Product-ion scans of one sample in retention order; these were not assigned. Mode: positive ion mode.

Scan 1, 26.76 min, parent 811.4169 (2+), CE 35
abundant [>25%]: 736.9474,680.2477
less abundant [5-25%]: 1222.5203,1165.5652,1164.4873,1066.4996,793.6185,788.4902,737.9111,728.0410,722.7811,681.0331,666.2738
low abundance [<5%]: 1166.6030,1065.4280,801.9853,723.4686,666.8924

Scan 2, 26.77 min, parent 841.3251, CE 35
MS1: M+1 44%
abundant [>25%]: 809.1042,805.1627,684.1783,652.1811
less abundant [5-25%]: 823.0873,791.1581,773.2673,647.2817,626.3192
low abundance [<5%]: 765.2033,669.9232,643.1776,629.1155,522.0024,490.1761

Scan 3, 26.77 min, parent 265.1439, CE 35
abundant [>25%]: 248.1892,247.1253,238.0112,218.9665,202.0485
less abundant [5-25%]: 249.1586,241.0848,234.9901,209.1912,205.0086,200.9966,195.1225,177.0769,171.1764,166.8858,166.0442,131.1042,100.1021

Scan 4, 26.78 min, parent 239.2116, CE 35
abundant [>25%]: 221.1224,204.0906,195.2030,193.0005,133.1537
less abundant [5-25%]: 223.1515,211.0239,209.9192,208.1868,203.0475,197.9720,197.0679,195.9894,177.1808,176.0445,171.0628,124.1224,113.0746

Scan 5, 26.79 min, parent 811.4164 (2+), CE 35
abundant [>25%]: 737.4019,736.7601,680.1924
less abundant [5-25%]: 1222.5924,1166.4849,1165.4939,1164.5446,1066.3848,794.0286,788.5710,728.0877,722.9453,680.9296,666.5218
low abundance [<5%]: 1065.3768,793.2534,671.6293

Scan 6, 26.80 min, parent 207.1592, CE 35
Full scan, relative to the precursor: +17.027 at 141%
abundant [>25%]: 151.0438,145.1321,133.1142
less abundant [5-25%]: 189.1891,89.1067
low abundance [<5%]: 179.1238

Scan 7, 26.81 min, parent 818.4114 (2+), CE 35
abundant [>25%]: 1164.5203,786.5565,777.7960,736.1866,679.7841
less abundant [5-25%]: 1358.4938,1221.5044,1165.5884,1065.3845,994.4929,801.0601,778.5226,744.4264,736.9428,722.3839,687.7598,680.3965,665.9871

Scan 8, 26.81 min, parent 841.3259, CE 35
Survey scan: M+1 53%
abundant [>25%]: 809.1797,684.1144,652.2259
less abundant [5-25%]: 805.1411,791.1403,773.2270,669.9912,647.2109,626.2558
low abundance [<5%]: 823.1999,765.1768,629.2902

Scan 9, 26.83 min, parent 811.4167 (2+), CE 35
abundant [>25%]: 737.0075,680.3929
less abundant [5-25%]: 1222.5271,1165.5327,1164.5679,1066.5024,793.6235,788.5669,737.9564,736.3380,722.9852,666.9675,666.1589
low abundance [<5%]: 1221.7676,1166.6279,1065.3660,995.5930,728.2360

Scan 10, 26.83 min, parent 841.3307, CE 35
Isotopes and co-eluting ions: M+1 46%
abundant [>25%]: 809.2251,684.0944,652.1340,626.1777
less abundant [5-25%]: 805.0794,791.2319,670.0739,647.1694
low abundance [<5%]: 823.1505,773.1139,765.1572,629.2089,401.1904

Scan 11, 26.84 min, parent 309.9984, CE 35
abundant [>25%]: 282.0727,267.9372,246.0367,244.1500
less abundant [5-25%]: 247.0538,245.2566,208.1428,204.0209,201.9916
low abundance [<5%]: 209.1563,177.1080,175.1185

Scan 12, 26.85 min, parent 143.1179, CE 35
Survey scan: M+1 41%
abundant [>25%]: 125.0237,102.0135
less abundant [5-25%]: 134.0056,119.9551,107.1465,97.0768

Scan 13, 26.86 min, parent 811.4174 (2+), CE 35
abundant [>25%]: 737.4661,736.7598,680.2003
less abundant [5-25%]: 1222.5210,1166.5602,1165.4963,1164.5847,1066.3948,793.9586,789.1148,788.3900,723.4257,722.7984,680.8998,666.2376
low abundance [<5%]: 1223.5125,1221.6572,793.2023

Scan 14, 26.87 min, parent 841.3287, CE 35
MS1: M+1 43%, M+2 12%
abundant [>25%]: 809.1943,684.1458,652.1386,626.2672
less abundant [5-25%]: 805.1485,791.0820,765.1361,670.0096,647.2570
low abundance [<5%]: 773.1864,629.1797,401.2265

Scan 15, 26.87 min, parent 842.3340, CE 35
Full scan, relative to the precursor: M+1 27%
abundant [>25%]: 810.1818,685.1992,653.1378
less abundant [5-25%]: 806.1069,792.1747,684.4247,652.1284,648.3049,627.2551,626.4476
low abundance [<5%]: 824.0704,774.2399,766.1889,671.0676,630.1130

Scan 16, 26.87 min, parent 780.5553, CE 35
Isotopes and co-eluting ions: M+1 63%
abundant [>25%]: 762.3488,742.6545,722.6809,700.6183,697.3538,639.0986,520.3044,500.4136,492.5401
less abundant [5-25%]: 763.1830,755.9173,717.2842,679.4664,635.6341,594.7048,549.6707,502.4602,437.4205

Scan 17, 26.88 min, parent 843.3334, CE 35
abundant [>25%]: 811.1650,686.1446
less abundant [5-25%]: 807.2376,793.1329,685.1561,654.2533,653.3657,628.2846,627.3318
low abundance [<5%]: 825.2892,775.1807,767.2917,684.0265,672.0895,652.3019,649.2833,648.1816,631.2017

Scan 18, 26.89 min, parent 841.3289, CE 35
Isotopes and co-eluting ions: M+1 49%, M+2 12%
abundant [>25%]: 809.2784,684.1547,652.1651,626.1873
less abundant [5-25%]: 823.1379,808.6606,805.1697,791.1469,670.0311,647.1854
low abundance [<5%]: 773.2008,765.1760,629.2363

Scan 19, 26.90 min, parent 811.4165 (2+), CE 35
abundant [>25%]: 736.9381,680.4554
less abundant [5-25%]: 1222.5050,1165.4819,1164.3949,1066.4478,793.5953,788.9713,788.3076,722.7729,679.8027,666.1712
low abundance [<5%]: 1166.4617,1065.3806,737.9037,728.0298,723.4999,681.3798

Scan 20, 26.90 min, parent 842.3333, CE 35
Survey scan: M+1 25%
abundant [>25%]: 810.1414,685.1496,653.1929
less abundant [5-25%]: 806.0829,792.1138,766.2638,684.2610,671.1293,652.1924,648.2599,627.2523,626.2404
low abundance [<5%]: 824.0334,774.1796

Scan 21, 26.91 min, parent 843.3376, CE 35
abundant [>25%]: 811.1536,686.1687
less abundant [5-25%]: 825.1193,807.1678,793.2148,685.2249,684.5644,654.2171,653.3431,652.4614,628.2919,627.2435
low abundance [<5%]: 767.1956,672.0807,671.0214,649.2653,626.2170,402.2403

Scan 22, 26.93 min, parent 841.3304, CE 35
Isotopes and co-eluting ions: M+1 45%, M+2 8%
abundant [>25%]: 809.1469,684.0893,652.1432,626.2061
less abundant [5-25%]: 805.1559,791.1433,773.1358,765.2427,669.9810,647.3138
low abundance [<5%]: 823.0748,629.3120,401.0951

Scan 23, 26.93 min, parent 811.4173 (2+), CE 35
abundant [>25%]: 736.9715,680.2471
less abundant [5-25%]: 1165.5378,1164.4490,1066.4740,794.1680,788.5729,723.0031,681.0222,666.2188
low abundance [<5%]: 1222.4896,1166.5100,995.4509,793.3817,728.5235,727.8054,666.9274

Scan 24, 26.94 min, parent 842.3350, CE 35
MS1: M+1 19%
abundant [>25%]: 810.1301,685.1545,653.2105
less abundant [5-25%]: 806.0932,792.1600,684.2826,652.3845,648.2761,627.2301,626.2554
low abundance [<5%]: 824.1122,774.0859,766.2422,671.1368,647.3139,630.1925

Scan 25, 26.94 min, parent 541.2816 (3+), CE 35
abundant [>25%]: 736.5080
less abundant [5-25%]: 680.0289,509.6620,491.3525

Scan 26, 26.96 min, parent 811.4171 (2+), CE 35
abundant [>25%]: 737.4576,736.7899,680.5098
less abundant [5-25%]: 1222.5223,1166.5323,1165.5573,1164.4751,1066.5222,802.1623,793.6890,788.5124,728.0113,722.8845,679.9091,666.5640,665.7630
low abundance [<5%]: 1221.7085,1065.4935

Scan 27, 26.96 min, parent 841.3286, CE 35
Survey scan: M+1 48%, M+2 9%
abundant [>25%]: 809.1556,684.1108,652.1765,626.2172
less abundant [5-25%]: 791.1013,670.0507,647.2740
low abundance [<5%]: 823.1094,805.1636,773.2337,765.3107

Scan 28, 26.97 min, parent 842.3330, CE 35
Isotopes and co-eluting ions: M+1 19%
abundant [>25%]: 810.1342,685.1289
less abundant [5-25%]: 792.0753,684.2068,653.2139,652.3509,627.3641,626.4185
low abundance [<5%]: 824.0836,806.2228,671.0108,648.2315,630.2557

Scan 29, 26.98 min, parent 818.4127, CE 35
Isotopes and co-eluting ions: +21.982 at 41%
abundant [>25%]: 786.5638,777.7333,736.5278,679.9608
less abundant [5-25%]: 801.5129,800.6285,778.5246,745.0038,744.3411,727.6664,723.1548,722.3841,688.3858,687.6581,665.9223,571.3707,472.1926,455.3242

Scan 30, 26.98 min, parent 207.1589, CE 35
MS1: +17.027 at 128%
abundant [>25%]: 151.0888,145.1413,133.1210
less abundant [5-25%]: 89.0662
low abundance [<5%]: 189.0162

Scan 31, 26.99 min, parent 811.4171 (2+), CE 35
abundant [>25%]: 788.4567,737.4611,736.7810,680.2116
less abundant [5-25%]: 1222.4783,1166.5415,1165.5323,1164.5347,1066.4888,1065.5168,995.5329,793.8093,723.5320,722.7126,680.9619,666.1671
low abundance [<5%]: 728.1939,666.9733

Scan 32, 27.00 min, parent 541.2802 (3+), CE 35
abundant [>25%]: 736.4849
less abundant [5-25%]: 509.6711,491.3765
low abundance [<5%]: 679.7958,525.7845,497.9998

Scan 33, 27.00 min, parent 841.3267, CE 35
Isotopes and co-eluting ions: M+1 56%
abundant [>25%]: 809.1356,684.1275,652.1554,626.2354
less abundant [5-25%]: 823.1992,805.1693,791.2519,773.1478,765.3034,670.0280,647.1458,629.2938,611.2011
low abundance [<5%]: 401.1583

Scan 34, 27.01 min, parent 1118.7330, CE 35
abundant [>25%]: 1086.1470,1025.4332,989.5343
less abundant [5-25%]: 929.0460,663.5570

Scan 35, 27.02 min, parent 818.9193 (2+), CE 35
abundant [>25%]: 1164.4539,786.5657,778.5037,777.7509,737.0158,736.2698,680.0640
less abundant [5-25%]: 1221.5129,1165.5204,1065.5514,801.4960,800.7499,787.4589,744.3354,722.3388,688.0109,666.6096,665.8062

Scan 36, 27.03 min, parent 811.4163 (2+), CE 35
abundant [>25%]: 736.9517,680.3853
less abundant [5-25%]: 1222.6230,1166.5614,1165.5524,1164.5690,1066.5049,793.7347,788.4887,722.9971,666.2369
low abundance [<5%]: 1065.4895,802.1571,737.9329,728.1891,666.9121

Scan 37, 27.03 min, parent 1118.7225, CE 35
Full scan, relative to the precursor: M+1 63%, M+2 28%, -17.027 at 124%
abundant [>25%]: 1100.1765,994.7229,992.2524,938.4298,681.2602,680.3616

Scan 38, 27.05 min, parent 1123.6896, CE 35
abundant [>25%]: 1106.5223,1066.5968
less abundant [5-25%]: 1065.7532,995.7157
low abundance [<5%]: 1096.6084,1067.6581,1038.6321

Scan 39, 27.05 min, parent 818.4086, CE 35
abundant [>25%]: 787.0277,786.3889,777.9311,736.5540,680.0620,666.1082
less abundant [5-25%]: 808.4266,801.6615,800.6479,744.2661,727.5563,722.5449,687.7436,679.2300,642.5164,571.2227,472.2638,455.2192

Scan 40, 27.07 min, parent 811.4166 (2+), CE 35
abundant [>25%]: 737.5107,736.7667,680.2362
less abundant [5-25%]: 1222.4814,1166.5056,1165.5222,1164.5555,1066.4147,794.0916,793.4528,788.4991,722.8812,680.9429,666.5646,665.9025
low abundance [<5%]: 1067.4657,1065.4058,994.3970

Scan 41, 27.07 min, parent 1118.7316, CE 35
abundant [>25%]: 1086.3969,1082.3202,957.3439,956.1487,953.3953
less abundant [5-25%]: 703.1985

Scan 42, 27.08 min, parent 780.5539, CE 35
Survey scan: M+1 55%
abundant [>25%]: 762.1940,760.3514,748.5181,744.3484,740.0680,736.7549,730.2436,722.4775,708.0733,698.4666,697.4646,663.5460,653.8282,629.8970,621.1514,597.3760,548.2021,500.2532

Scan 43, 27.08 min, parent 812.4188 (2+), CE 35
abundant [>25%]: 789.4309,737.8567,737.1801,681.1222
less abundant [5-25%]: 1224.6453,1167.4865,1166.4198,1165.5088,1067.5083,803.0745,795.1652,794.3301,738.5123,723.7789,722.9293,681.9864,680.2055,667.1749

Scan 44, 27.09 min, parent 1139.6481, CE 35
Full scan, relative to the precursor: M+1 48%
abundant [>25%]: 1121.5571,1081.5332
low abundance [<5%]: 1111.5349,1082.5137,1053.6538,1010.5211

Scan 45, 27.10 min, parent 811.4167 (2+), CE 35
abundant [>25%]: 737.4431,736.7590,680.2814
less abundant [5-25%]: 1222.5970,1166.4895,1165.5405,1164.5201,1066.4342,793.6727,788.5132,728.1702,722.8383,681.0955,666.2598
low abundance [<5%]: 995.4612,801.8693,723.5965,667.1890

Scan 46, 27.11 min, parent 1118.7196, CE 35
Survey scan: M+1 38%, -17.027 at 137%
abundant [>25%]: 1100.4187,1098.2003,880.6238,794.5483,682.3762
less abundant [5-25%]: 1059.2888,989.4304

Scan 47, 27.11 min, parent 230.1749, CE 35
abundant [>25%]: 212.1596

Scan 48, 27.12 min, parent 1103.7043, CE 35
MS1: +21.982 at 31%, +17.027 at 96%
abundant [>25%]: 1085.5708,1045.5244,667.2692,666.3253,665.4728,486.2551
less abundant [5-25%]: 990.3870,972.4060,894.4957,893.4233,835.3154,649.3016,648.2211,647.1204,608.1942,607.4634,606.0869,487.1045

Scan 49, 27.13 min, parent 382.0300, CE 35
abundant [>25%]: 313.9387

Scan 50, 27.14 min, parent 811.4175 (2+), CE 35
abundant [>25%]: 736.9367,680.2659
less abundant [5-25%]: 1222.5708,1165.5435,1164.4901,1066.5242,794.0455,788.9457,788.3120,728.0931,722.7827,681.1140,666.2609
low abundance [<5%]: 1221.6393,1166.5532,793.2911,737.9517,723.5010

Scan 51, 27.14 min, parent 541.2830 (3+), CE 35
abundant [>25%]: 736.5090
less abundant [5-25%]: 525.7020,509.6806,491.3126
low abundance [<5%]: 680.0062,497.8062

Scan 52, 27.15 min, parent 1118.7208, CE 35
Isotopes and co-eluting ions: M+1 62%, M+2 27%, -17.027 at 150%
abundant [>25%]: 1086.4109,1028.6571,956.2457,923.3568,776.1901,682.4316
less abundant [5-25%]: 1100.3295,1005.4280,634.2513

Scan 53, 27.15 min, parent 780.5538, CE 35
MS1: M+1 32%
abundant [>25%]: 762.1646,747.5905,746.6088,743.5532,731.6837,697.4304,680.3539,618.1693,568.4201,502.4408,500.4987,379.2098
less abundant [5-25%]: 763.3770,682.5108,659.0910,650.0246,464.1685,305.0687

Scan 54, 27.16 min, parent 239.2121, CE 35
abundant [>25%]: 221.2146,210.9934,208.2325,202.8734,166.1930,138.9854,133.1511,112.1211,89.0226
less abundant [5-25%]: 222.9162,203.8450,201.0708,193.0439,177.8798,176.9870,169.2076,150.0272,98.1011

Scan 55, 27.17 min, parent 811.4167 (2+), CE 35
abundant [>25%]: 788.4800,737.4954,736.7768,680.3907
less abundant [5-25%]: 1222.5579,1166.5139,1165.5123,1164.4965,1066.3994,995.4493,794.1793,793.4111,728.1387,722.7924,666.3483
low abundance [<5%]: 1065.3939,723.5743,681.4207

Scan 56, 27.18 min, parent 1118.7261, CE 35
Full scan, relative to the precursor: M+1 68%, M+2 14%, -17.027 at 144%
abundant [>25%]: 990.1707,937.8020,794.5125,793.5714,681.5511
less abundant [5-25%]: 795.4563,705.5496

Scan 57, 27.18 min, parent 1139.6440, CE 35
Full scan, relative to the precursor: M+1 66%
abundant [>25%]: 1121.5912,1081.5575
low abundance [<5%]: 1082.5548,1053.5867,1010.6179

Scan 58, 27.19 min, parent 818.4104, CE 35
abundant [>25%]: 786.5871,777.9860,736.5262,680.0261
less abundant [5-25%]: 800.9855,744.5558,727.9399,722.5721,687.7141,666.0286,571.2223,472.1988
low abundance [<5%]: 808.4771,764.0539,699.0621,681.1316,642.3388

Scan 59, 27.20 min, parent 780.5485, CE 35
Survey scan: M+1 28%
abundant [>25%]: 762.1055,757.6509,718.9916,704.7391,697.6052,636.9467,633.2271,600.1814,580.1062,518.4441,501.9844,500.3110,462.4312,458.4604,396.3785
less abundant [5-25%]: 748.2439,681.3171,329.3270

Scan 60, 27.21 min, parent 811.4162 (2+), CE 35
abundant [>25%]: 736.9411,680.2458
less abundant [5-25%]: 1222.5304,1165.5695,1164.6306,1066.4890,793.6953,788.9346,788.2851,737.9261,722.7444,681.0239,666.2363
low abundance [<5%]: 1166.5164,802.0452,728.2756,723.6092,666.9681

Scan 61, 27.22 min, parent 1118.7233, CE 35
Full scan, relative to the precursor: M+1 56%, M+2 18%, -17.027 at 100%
abundant [>25%]: 1100.6144,1082.4395,989.3867,956.2119,920.7689,838.0411,827.4117,680.8898,325.2809

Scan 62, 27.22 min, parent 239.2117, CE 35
abundant [>25%]: 221.1061,211.2235,193.0744,169.1963
less abundant [5-25%]: 230.2061,226.9858,216.0684,209.1801,197.1653,195.0247,190.9457,183.1937,176.1325,163.0445,158.1319,143.1608,141.1169,110.9419

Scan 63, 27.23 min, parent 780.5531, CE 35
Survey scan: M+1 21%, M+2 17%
abundant [>25%]: 763.8083,762.8411,752.3527,738.3908,734.3439,697.2990,545.5365,527.1493,500.3707
less abundant [5-25%]: 737.7641,725.9572,712.8976,682.5015,680.4047,619.4559,618.5731,493.1247,335.1702

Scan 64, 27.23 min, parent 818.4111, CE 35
abundant [>25%]: 786.6064,777.7310,736.9044,736.2822,680.0276
less abundant [5-25%]: 801.4890,800.6773,778.4144,744.0867,722.1682,665.7359,642.3182,571.2590,472.1614
low abundance [<5%]: 809.5701,808.4254,744.8096,455.1739

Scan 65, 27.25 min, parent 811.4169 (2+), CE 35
abundant [>25%]: 737.4646,736.7782,680.2357
less abundant [5-25%]: 1222.5653,1166.5914,1165.5356,1164.4308,1066.4880,802.1119,794.1774,793.3636,788.5319,728.1649,723.6586,722.8320,681.0743,666.2274
low abundance [<5%]: 666.9667

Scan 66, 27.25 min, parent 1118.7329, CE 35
abundant [>25%]: 1042.5374,1012.5166,956.2438,795.4796
less abundant [5-25%]: 1100.2501,1059.8036

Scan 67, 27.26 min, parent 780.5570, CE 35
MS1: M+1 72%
abundant [>25%]: 764.6279,763.2581,762.3367,744.3809,705.5449,704.8351,698.6663,697.5093,586.7085,536.0743,520.3813,518.4324,502.5840,500.3585,492.3519,422.3221,405.7740,325.1967

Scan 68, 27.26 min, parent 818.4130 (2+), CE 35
abundant [>25%]: 1164.4958,786.5515,777.7699,736.5233,679.8420
less abundant [5-25%]: 1358.6342,1221.4111,1165.5060,1065.4613,994.4111,801.6003,800.6553,778.4476,744.2806,727.5408,722.5054,680.4732,472.2448

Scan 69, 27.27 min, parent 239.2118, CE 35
abundant [>25%]: 211.0387,204.1051,203.0423,196.9656,193.1033,133.0342
less abundant [5-25%]: 223.9125,214.9453,197.9997,177.1948,165.9301,154.9919,135.0993,129.1342,108.8870,93.1071,86.0289

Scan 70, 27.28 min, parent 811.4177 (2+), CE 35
abundant [>25%]: 737.4728,736.7526,680.2802
less abundant [5-25%]: 1222.4688,1166.5181,1165.5497,1164.4844,1066.3909,802.2119,794.0442,788.5310,728.0091,722.8585,680.9456,666.5267,665.8009
low abundance [<5%]: 1065.4075,995.4736

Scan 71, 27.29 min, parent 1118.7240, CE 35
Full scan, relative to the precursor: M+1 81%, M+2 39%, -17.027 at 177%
abundant [>25%]: 956.1293,686.5755
less abundant [5-25%]: 932.7944,457.2961

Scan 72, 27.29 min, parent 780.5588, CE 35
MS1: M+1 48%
abundant [>25%]: 763.7119,762.4173,737.8364,697.5016,588.2878,502.3468,500.3808
less abundant [5-25%]: 744.3665,734.2025,721.4399,688.6883,626.2387,624.6214,618.0671,608.7818,597.6057,518.3267,320.8389

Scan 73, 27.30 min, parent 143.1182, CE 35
abundant [>25%]: 125.0115,102.0727
less abundant [5-25%]: 97.0631
low abundance [<5%]: 115.1499,107.1132,100.9950

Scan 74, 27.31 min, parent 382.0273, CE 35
abundant [>25%]: 313.9082

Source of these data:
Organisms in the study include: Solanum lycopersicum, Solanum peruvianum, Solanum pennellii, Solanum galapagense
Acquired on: LTQ-FT (Thermo Fisher Scientific)
Run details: organism: Solanum lycopersicum; cultivar: Furikoma; tissue: fruit
Dataset: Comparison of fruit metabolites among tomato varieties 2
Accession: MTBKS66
